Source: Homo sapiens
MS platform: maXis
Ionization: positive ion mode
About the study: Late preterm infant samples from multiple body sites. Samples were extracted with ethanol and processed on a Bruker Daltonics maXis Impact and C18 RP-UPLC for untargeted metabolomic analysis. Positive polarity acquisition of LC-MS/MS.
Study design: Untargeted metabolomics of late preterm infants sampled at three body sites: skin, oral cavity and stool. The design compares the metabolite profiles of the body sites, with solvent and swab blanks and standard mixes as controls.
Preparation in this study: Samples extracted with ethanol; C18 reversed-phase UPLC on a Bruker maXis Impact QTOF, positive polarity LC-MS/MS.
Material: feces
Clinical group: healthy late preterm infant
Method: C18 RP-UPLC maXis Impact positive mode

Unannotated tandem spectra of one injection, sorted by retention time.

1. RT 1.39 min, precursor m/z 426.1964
105.034   3
134.071   14
149.062   2
180.077   100
180.990   2
181.078   11
225.111   4
233.078   2
293.161   6
389.171   3

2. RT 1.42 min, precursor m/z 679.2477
211.143   2
337.104   53
338.108   8
365.135   100
366.137   16
367.143   3

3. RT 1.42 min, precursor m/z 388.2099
105.032   2
116.069   7
128.107   5
164.106   10
170.080   4
194.119   3
212.127   13
213.135   2
214.140   3
215.020   2
229.152   4
230.139   100
231.141   5
233.078   6
242.104   3
248.150   6
307.166   30
308.167   3
337.175   3
355.186   24
356.185   2
373.198   5

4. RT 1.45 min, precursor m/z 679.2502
139.039   2
211.145   4
337.104   62
338.106   13
365.135   100
366.139   26
367.138   3

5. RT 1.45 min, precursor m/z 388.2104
86.090   2
105.032   3
116.070   8
128.110   3
138.054   4
151.039   3
156.066   2
164.106   11
168.101   3
170.081   5
170.117   3
194.083   4
194.116   6
196.130   3
210.105   2
212.128   17
215.022   3
229.154   5
230.139   100
231.141   7
233.077   4
242.102   5
248.148   7
260.115   2
307.163   38
337.175   5
355.185   28
373.194   3

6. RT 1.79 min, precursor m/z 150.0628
77.038   28
78.042   3
95.048   36
105.034   100
106.036   8

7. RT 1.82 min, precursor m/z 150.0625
77.038   36
78.041   2
95.049   39
96.052   2
105.034   100
106.037   8

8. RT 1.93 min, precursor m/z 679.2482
337.103   61
338.106   11
365.134   100
366.136   22
367.141   3
467.183   4
483.150   2
513.143   2

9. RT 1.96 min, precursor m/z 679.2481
337.103   54
338.107   11
365.134   100
366.138   21
467.186   4

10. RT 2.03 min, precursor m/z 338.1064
105.033   51
149.009   22
167.023   19
197.015   18
215.023   43
338.107   100

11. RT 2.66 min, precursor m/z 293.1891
81.070   19
84.081   10
85.065   4
95.082   5
99.043   8
100.021   13
101.022   7
102.090   67
104.998   6
121.061   5
123.042   34
123.116   42
124.119   5
128.105   6
139.038   53
145.048   56
146.025   48
147.040   11
161.061   8
179.071   5
179.117   5
193.136   7
202.106   100
203.111   7
207.063   7
215.022   8
228.120   5
229.133   5

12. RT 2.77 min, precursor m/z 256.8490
79.054   8
81.069   17
84.081   22
93.069   8
95.085   10
98.976   4
99.044   15
101.058   4
102.066   4
102.090   100
103.093   5
105.032   8
121.065   4
121.100   6
123.059   5
123.116   48
124.076   5
124.122   5
128.106   12
145.049   30
146.054   5
152.031   5
153.091   5
159.092   4
184.165   6
197.013   5
202.107   41
203.110   6

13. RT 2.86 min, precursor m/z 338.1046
70.064   24
84.044   34
86.093   12
105.033   22
133.064   14
161.108   10
162.089   11
163.075   12
167.074   11
178.131   10
181.048   27
181.095   100
182.102   11
189.099   12
197.012   10
202.083   13
209.090   28
219.070   11
229.152   24
321.177   14
338.106   34

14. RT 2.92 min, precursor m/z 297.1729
105.032   25
105.071   24
107.047   17
121.063   28
125.056   20
145.041   21
145.100   17
149.059   31
151.124   25
159.073   20
179.116   51
181.049   40
181.087   19
191.025   20
197.012   24
197.131   18
202.105   26
205.041   18
207.077   31
211.143   17
215.021   46
233.162   61
235.136   18
237.030   50
261.156   100
267.042   20
279.166   98
295.152   45

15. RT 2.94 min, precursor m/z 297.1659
95.051   9
105.031   8
107.084   11
109.063   9
119.085   10
125.059   8
135.041   8
137.022   10
137.055   9
145.042   10
149.018   12
149.059   11
151.073   9
163.030   11
181.083   8
181.129   8
191.024   9
193.135   10
207.076   28
215.020   18
225.089   10
233.165   12
237.032   18
261.156   18
279.167   57
295.112   9
295.152   11
297.168   100

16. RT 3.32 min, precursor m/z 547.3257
89.059   42
90.062   6
133.085   54
137.059   6
149.060   5
177.107   15
181.049   13
213.122   9
233.075   12
245.068   5
249.109   19
263.076   5
265.140   5
267.152   69
268.155   7
285.126   11
287.110   10
289.150   9
301.092   19
301.124   7
305.141   6
307.112   8
307.147   44
319.103   42
337.101   100
338.104   28
545.194   7
545.265   10

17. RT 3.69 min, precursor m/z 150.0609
77.037   21
95.048   28
105.033   100
106.037   8

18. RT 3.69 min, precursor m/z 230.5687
77.038   7
95.048   11
105.032   100
106.035   9
119.000   2
145.015   2
149.058   52
150.061   9
160.989   11
163.025   4
178.999   24
181.035   3
197.009   43
198.013   4
215.019   65
216.022   5

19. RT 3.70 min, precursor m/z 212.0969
77.038   7
95.048   9
105.032   100
106.035   10
149.058   54
150.061   6

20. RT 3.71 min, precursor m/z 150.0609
77.038   22
95.047   29
105.033   100
106.037   7

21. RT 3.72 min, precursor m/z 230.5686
77.037   8
95.048   12
105.032   100
106.036   10
118.999   2
145.015   3
149.058   59
150.061   8
160.989   10
163.025   6
178.999   25
180.003   2
181.036   3
197.009   48
198.012   4
215.020   72
216.024   6

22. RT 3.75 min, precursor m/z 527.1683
140.044   3
153.052   9
154.059   3
155.069   4
181.047   100
182.050   12
185.078   24
186.082   3
199.058   5
325.087   6

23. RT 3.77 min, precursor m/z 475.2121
130.063   11
146.058   3
156.079   5
159.089   3
183.089   20
184.073   48
185.077   8
188.068   10
211.073   4
213.122   2
223.071   4
229.094   100
230.097   16
233.074   6
237.087   6
251.102   2
257.088   4
261.122   3
263.122   5
265.138   5
267.116   3
267.153   4
269.162   3
279.136   15
280.139   3
297.146   13
342.176   2

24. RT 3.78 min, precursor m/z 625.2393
155.067   3
181.047   68
182.051   6
193.084   2
199.057   5
247.129   3
265.140   13
266.142   2
325.087   4
343.098   4
455.978   2
475.987   3
477.982   5
539.997   12
541.002   2
558.009   5
622.020   100
623.022   24

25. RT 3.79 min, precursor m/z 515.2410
85.027   4
99.042   3
103.037   11
107.047   4
107.084   15
109.027   3
109.099   3
121.099   8
127.037   21
133.099   100
134.102   12
135.079   17
137.094   77
138.098   9
145.047   15
147.115   4
149.131   23
150.133   4
151.036   4
151.109   3
163.060   3
163.146   4
165.126   3
173.131   11
191.141   95
192.143   15
209.151   11
305.131   7

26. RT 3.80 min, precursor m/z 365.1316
84.078   12
105.032   9
109.062   9
121.064   7
123.078   10
133.101   7
135.077   10
137.094   8
149.059   9
149.094   7
151.037   10
157.099   7
197.011   9
209.153   8
215.018   11
223.092   7
233.117   7
243.098   8
249.143   11
251.123   100
265.141   7
285.061   8
293.133   24
309.161   9
349.193   60
363.112   7
363.175   21
365.135   54

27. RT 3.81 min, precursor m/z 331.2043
105.032   27
106.038   2
107.084   2
109.100   11
127.109   2
149.058   100
150.061   10
241.094   3
255.109   4
329.188   3
331.204   30

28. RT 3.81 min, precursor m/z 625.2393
181.047   7
393.967   2
475.987   2
477.983   5
539.998   11
558.009   4
622.019   100
623.022   24

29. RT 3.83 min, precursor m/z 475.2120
127.038   5
130.062   15
133.084   7
149.057   6
151.033   4
155.105   5
156.077   5
159.091   6
183.090   25
184.074   56
185.078   8
188.068   10
213.119   7
229.094   100
230.097   15
233.073   12
257.089   4
261.070   4
263.121   4
265.138   11
266.142   4
267.153   5
269.164   5
279.144   4
297.154   4
472.250   27
472.757   13
473.264   5

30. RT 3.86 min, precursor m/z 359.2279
93.070   5
103.052   4
105.032   71
105.068   5
106.036   5
107.084   4
109.065   5
119.084   5
121.062   44
122.068   4
123.079   8
125.058   7
125.096   5
135.078   4
137.057   5
141.087   4
149.058   8
153.088   5
154.159   10
163.073   92
164.075   14
197.013   6
209.070   4
215.020   5
221.163   11
239.172   48
240.174   10
359.229   100

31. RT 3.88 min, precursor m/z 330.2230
93.069   2
105.032   24
109.100   32
110.101   3
125.058   2
127.110   13
144.101   4
149.058   100
149.130   3
150.061   7
209.066   2
215.019   2
241.093   3
255.110   8
271.155   2
328.317   3
330.224   15

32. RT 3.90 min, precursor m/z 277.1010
91.053   4
105.030   5
107.085   4
109.064   3
109.103   4
117.068   3
119.082   5
123.078   4
133.101   3
134.096   3
135.080   6
138.103   3
149.095   5
151.112   4
158.993   3
160.109   3
161.060   3
161.094   3
162.092   4
177.112   5
197.009   3
209.066   3
211.073   6
215.022   5
225.085   3
232.166   3
275.116   3
277.101   100

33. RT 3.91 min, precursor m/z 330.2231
105.032   19
109.100   18
110.103   2
127.110   7
144.102   2
149.058   100
150.062   6
209.122   2
227.115   2
241.094   6
255.110   8
283.103   4
330.220   7

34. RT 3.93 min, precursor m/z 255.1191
77.039   6
81.069   5
95.047   7
95.084   4
99.045   4
105.032   100
105.068   6
106.035   10
109.098   6
111.041   5
117.068   4
121.027   24
123.080   12
133.062   4
133.099   5
137.094   4
141.089   9
142.075   5
149.058   84
150.058   5
151.074   12
153.134   5
162.109   4
163.081   5
169.084   11
177.089   5
215.019   5
253.189   6

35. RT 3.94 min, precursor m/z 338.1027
95.047   9
105.032   23
109.061   12
119.085   10
121.058   10
125.093   10
133.100   10
135.075   12
137.059   11
145.097   10
147.117   15
168.050   13
178.998   9
179.115   14
181.040   12
185.099   9
197.008   24
215.018   54
215.130   11
225.120   15
267.052   13
285.063   20
293.184   100
294.184   20
319.152   10
335.178   12
336.182   39
338.102   47

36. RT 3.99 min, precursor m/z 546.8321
80.053   2
87.043   2
89.059   20
102.066   5
124.078   3
133.084   25
144.076   3
155.099   2
177.111   10
233.075   17
318.169   3
335.176   3
337.100   100
338.103   19
339.109   3
545.277   3

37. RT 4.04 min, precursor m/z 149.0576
77.037   18
95.047   37
105.033   100
106.037   9
149.058   16

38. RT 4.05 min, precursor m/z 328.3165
81.068   1
95.048   1
105.032   10
105.067   2
107.082   1
109.097   2
121.026   1
123.081   2
125.057   3
133.098   1
135.078   1
149.058   28
149.093   2
151.073   2
153.088   1
165.088   2
169.082   3
172.168   7
174.183   3
184.204   3
200.198   4
201.200   1
202.215   6
209.128   1
249.148   1
254.206   1
326.180   2
328.316   100

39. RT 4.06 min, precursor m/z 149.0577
77.037   25
95.048   35
105.034   100
106.036   11
149.058   22

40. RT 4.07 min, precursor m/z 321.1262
79.052   7
81.070   8
95.085   8
105.034   11
105.069   13
107.084   7
109.064   7
121.063   13
123.040   9
125.094   9
133.099   10
135.078   9
137.058   8
137.096   7
143.083   8
145.065   7
149.054   9
149.096   11
215.057   7
267.052   8
305.163   13
305.210   7
319.104   7
319.143   9
321.127   100

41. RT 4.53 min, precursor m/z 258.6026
77.038   2
95.049   5
105.033   100
106.037   9
160.991   7
163.075   36
164.079   4
179.001   14
197.012   25
211.027   2
215.022   37
216.027   4
229.038   2
233.032   2

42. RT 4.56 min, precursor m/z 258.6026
77.039   2
95.048   5
105.033   100
106.036   10
160.991   4
163.075   36
164.079   4
179.001   11
193.018   2
197.012   25
211.027   3
215.022   36
216.025   3
229.036   2
233.033   3

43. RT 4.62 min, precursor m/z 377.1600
105.033   27
145.070   9
154.075   5
160.990   9
163.075   7
166.057   3
173.047   4
179.001   22
191.058   9
197.011   40
197.082   23
198.014   3
206.087   14
207.053   2
209.068   11
215.022   70
216.026   5
233.032   5
255.053   5
258.101   100
259.104   5
277.074   9
289.131   3
295.084   48
296.086   6
313.095   29
314.097   3
319.047   3

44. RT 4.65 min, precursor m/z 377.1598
85.028   8
105.033   48
133.100   5
144.102   7
145.069   14
149.059   5
157.051   4
160.991   8
163.075   38
164.077   5
166.057   5
179.001   23
191.057   14
197.011   46
197.083   27
198.015   5
206.086   16
209.068   12
215.022   81
216.026   10
233.033   5
255.054   6
258.101   100
259.103   6
277.073   10
295.084   54
296.087   10
313.095   34

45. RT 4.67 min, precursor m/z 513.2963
81.068   6
85.028   22
105.069   7
107.085   6
121.063   6
130.086   19
133.101   13
144.101   26
145.102   8
147.115   6
151.111   6
163.077   8
189.164   12
204.124   7
213.121   6
261.110   12
267.160   7
287.115   8
310.183   10
333.205   20
334.208   6
351.180   7
369.194   21
378.264   6
387.204   46
388.205   8
413.263   8
513.296   100

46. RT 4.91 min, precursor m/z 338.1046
93.069   44
97.063   19
99.043   26
105.032   43
109.059   20
109.101   20
123.078   29
125.095   22
133.099   21
135.081   39
135.117   21
145.102   19
158.063   19
178.999   35
179.101   25
209.128   22
215.018   24
281.106   27
285.061   28
285.090   20
318.244   26
319.239   19
336.212   22
338.106   100

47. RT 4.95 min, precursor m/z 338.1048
85.027   71
95.085   39
105.030   34
109.061   19
109.100   32
119.085   29
125.097   26
133.100   18
135.080   24
135.116   23
144.101   27
145.103   21
147.116   28
150.128   18
151.077   18
163.112   16
169.102   19
181.083   25
197.011   28
215.020   21
221.097   23
263.145   22
278.208   17
279.103   25
285.066   16
336.209   27
336.242   22
338.103   100

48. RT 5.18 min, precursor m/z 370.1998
86.004   19
91.054   29
93.069   21
95.082   26
105.068   66
107.083   35
119.084   63
121.100   30
122.026   20
131.083   20
132.009   82
133.099   59
145.099   42
147.114   33
157.099   21
159.115   35
173.131   25
189.162   58
199.145   19
213.158   22
239.178   22
245.151   22
254.201   24
261.182   19
264.175   18
310.181   43
324.198   26
355.257   100

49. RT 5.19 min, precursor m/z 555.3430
109.100   7
116.068   4
125.094   6
145.099   6
147.116   8
159.113   6
161.131   4
213.159   5
245.150   6
261.104   5
273.181   4
302.184   7
330.178   9
337.249   5
355.257   100
356.261   32
373.268   16
395.222   5
395.291   9
413.229   6
493.180   5
511.202   5
516.303   11
517.307   12
534.315   6
535.324   5
552.325   5
553.288   9

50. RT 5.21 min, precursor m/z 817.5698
245.150   2
337.248   4
355.258   100
356.261   28
357.264   4
373.269   61
374.272   18
375.274   2
391.279   2

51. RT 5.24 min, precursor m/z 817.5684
337.248   4
355.258   100
356.261   27
357.265   3
373.268   63
374.272   16
375.275   2
